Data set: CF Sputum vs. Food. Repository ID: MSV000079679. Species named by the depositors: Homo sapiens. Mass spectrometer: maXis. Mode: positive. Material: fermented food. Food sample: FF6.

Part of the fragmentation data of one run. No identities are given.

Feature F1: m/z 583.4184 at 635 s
++++ [above 50% of base peak]: [225.0753]
+++ [15-50%]: [177.0900,179.0691,197.0814,207.0676,281.1353,311.2836]
++ [4-15%]: [180.0715,451.3726,580.3478]

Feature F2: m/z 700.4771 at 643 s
++++ [above 50% of base peak]: [700.4755]
+++ [15-50%]: [184.0721,265.0986,320.1494,339.2868,528.3287,640.4614]
++ [4-15%]: [125.0745,321.1517,698.4693]

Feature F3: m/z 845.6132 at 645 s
++++ [above 50% of base peak]: [184.0752,845.6126]
+++ [15-50%]: [112.1222,153.0629,165.1156,227.2015,297.0923,351.2217,520.4388,786.5979]

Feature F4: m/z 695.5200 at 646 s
++++ [above 50% of base peak]: [320.1479]
+++ [15-50%]: [274.1468,302.1402,321.1506,692.5023]
++ [4-15%]: [256.1309,292.1561,320.2061,377.2176,394.2173]

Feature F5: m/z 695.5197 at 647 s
++++ [above 50% of base peak]: [320.1502]
+++ [15-50%]: [246.1454,256.1363,292.1552,302.1400,692.4910]
++ [4-15%]: [272.2946,284.1340,394.2219,640.4529]

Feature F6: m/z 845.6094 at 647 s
++++ [above 50% of base peak]: [845.6086]
+++ [15-50%]: [184.0741,841.6620]
++ [4-15%]: [89.0612,91.0609,95.0860,132.1015,185.0736,298.0998,842.6432]

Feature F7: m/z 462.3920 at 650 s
++++ [above 50% of base peak]: [420.3440,462.3932]
+++ [15-50%]: [111.0785,121.0648,166.1030,242.2862,394.3464,417.4072,459.3968,460.3933]

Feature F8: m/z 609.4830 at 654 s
++++ [above 50% of base peak]: [204.1374,276.1220]
+++ [15-50%]: [135.0789,202.1251,205.1026,205.1458,264.2691,294.1345,425.3915,480.5078]

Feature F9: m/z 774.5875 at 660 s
++++ [above 50% of base peak]: [184.0728]
+++ [15-50%]: [631.5564]
++ [4-15%]: [185.0786,186.0753,339.2918,630.5499,632.5647,760.5985,772.5709,772.6132]

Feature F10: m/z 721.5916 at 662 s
++++ [above 50% of base peak]: [184.0728]
++ [4-15%]: [185.0726,264.2685,265.2737,519.4933,537.5081,577.5172,578.5133,719.4775,721.5949]

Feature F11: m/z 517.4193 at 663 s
++++ [above 50% of base peak]: [326.3093,370.3383,472.4116,473.4079,480.5092,515.4434,517.4239]
+++ [15-50%]: [139.1358,372.3678,514.5271]

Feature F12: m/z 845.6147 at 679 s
++++ [above 50% of base peak]: [845.6152]
+++ [15-50%]: [184.0717,279.0876]
++ [4-15%]: [185.0776,192.0515,297.0983,409.0919,488.3013,782.5921,842.6476]

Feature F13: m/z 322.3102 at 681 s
++++ [above 50% of base peak]: [322.3106]
++ [4-15%]: [77.0368,97.0521,111.0639,119.0891,172.0373,195.1544,207.1463,244.8157,275.2364]

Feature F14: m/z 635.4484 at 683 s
++++ [above 50% of base peak]: [635.4514]
+++ [15-50%]: [101.0681,264.2706,523.3262,633.4303]
++ [4-15%]: [97.0773,169.0443,180.1053,261.2218,393.3208]

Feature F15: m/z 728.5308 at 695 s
++++ [above 50% of base peak]: [264.2667,279.0867]
+++ [15-50%]: [184.0730,207.1012,297.0941,298.1129,335.1411,532.5084,550.5175,591.5414]

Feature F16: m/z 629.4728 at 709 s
++++ [above 50% of base peak]: [629.4711]
+++ [15-50%]: [229.1589,317.2096]
++ [4-15%]: [335.2522,373.2368,461.2533,573.5042,627.1880,627.4992,627.5716]

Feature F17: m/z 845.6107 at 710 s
++++ [above 50% of base peak]: [845.6083]
+++ [15-50%]: [88.1088,199.1791,227.1974,280.2467,297.0941,298.0992,299.1538,730.5319]
++ [4-15%]: [269.1021]

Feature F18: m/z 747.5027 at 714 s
++++ [above 50% of base peak]: [747.5019]
+++ [15-50%]: [184.0723,251.0936,269.1032,605.5499,606.5527,687.4805,744.5361]
++ [4-15%]: [709.3802,745.5484]

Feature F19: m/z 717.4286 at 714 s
++++ [above 50% of base peak]: [184.0732,497.2774]
+++ [15-50%]: [105.0759,261.2242,275.2086,498.2855,576.5800,577.5197,578.5171,714.4982]

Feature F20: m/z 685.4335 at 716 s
++++ [above 50% of base peak]: [685.4324]
+++ [15-50%]: [664.6303]
++ [4-15%]: [82.0625,179.1803,262.2605,478.5233,575.5582,617.5088,646.6179,682.4014]

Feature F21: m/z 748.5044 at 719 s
++++ [above 50% of base peak]: [184.0725,269.1010,605.5469,745.5435,748.5048]
+++ [15-50%]: [251.0926,270.1043,606.5518,709.3796,746.5594]

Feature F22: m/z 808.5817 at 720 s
++++ [above 50% of base peak]: [749.5027,808.5773]
+++ [15-50%]: [146.9818,184.0735,207.9964,625.5119,626.5164,627.5192,750.5186,751.5253]

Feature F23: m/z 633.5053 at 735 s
++++ [above 50% of base peak]: [633.5103]
+++ [15-50%]: [83.0850,109.0993,160.1699,165.1310,221.1599,264.1230,337.2703,630.4843,631.4911]

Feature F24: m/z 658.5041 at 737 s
++++ [above 50% of base peak]: [225.0760]
+++ [15-50%]: [207.0658,658.5037]
++ [4-15%]: [226.0769,243.0873,337.1988,355.2129,601.4483,602.4410,656.4955]

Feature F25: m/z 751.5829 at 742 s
++++ [above 50% of base peak]: [320.1495]
+++ [15-50%]: [184.0716,274.1415,321.1572]
++ [4-15%]: [228.1362,230.1741,292.1742,338.1590,613.5601,748.6074]

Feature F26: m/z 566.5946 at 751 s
++++ [above 50% of base peak]: [181.0491]
+++ [15-50%]: [99.1187,109.0624,135.0025,199.0614,208.2171,270.2672,282.3100,521.5736,564.6103]

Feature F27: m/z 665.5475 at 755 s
++++ [above 50% of base peak]: [204.1392,276.1232]
+++ [15-50%]: [110.0731,177.1360,202.1227,264.2663,277.1297,282.2771,294.1333,536.5718]

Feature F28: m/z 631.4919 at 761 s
++++ [above 50% of base peak]: [631.4950]
+++ [15-50%]: [186.1283,277.1812,302.1464,319.2252,399.3564,505.2741,530.3657,629.5145,629.5526]

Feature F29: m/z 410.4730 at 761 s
++++ [above 50% of base peak]: [410.4721]
++ [4-15%]: [85.0315,115.1142,147.1165,153.0927,158.1963,191.0775,197.1426,242.2861,315.2038]

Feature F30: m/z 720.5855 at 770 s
++++ [above 50% of base peak]: [184.0725]
+++ [15-50%]: [185.0739,518.4134,577.5201]
++ [4-15%]: [98.9864,168.0609,212.1252,286.3057,309.3019,718.5415]

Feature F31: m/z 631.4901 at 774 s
++++ [above 50% of base peak]: [631.4856]
+++ [15-50%]: [111.0806,124.0864,208.1057,227.0396,292.2765,319.2220,539.2943,629.4924,629.5349]

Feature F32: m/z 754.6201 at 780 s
++++ [above 50% of base peak]: [184.0733,253.0731]
+++ [15-50%]: [101.9073,135.0793,146.9839,181.0512,191.0734,209.0808,254.0733,271.0795]

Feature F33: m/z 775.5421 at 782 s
++++ [above 50% of base peak]: [184.0741,775.5377]
+++ [15-50%]: [81.0680,185.0761,454.4956,633.5875,637.5383]
++ [4-15%]: [89.0594,289.1721,719.4606]

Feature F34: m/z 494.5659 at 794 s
++++ [above 50% of base peak]: [494.5647]
++ [4-15%]: [133.0831,232.1990]
+ [below 4%]: [162.0441,166.0995,176.9788,251.0972,255.2353,371.1737,487.9655]
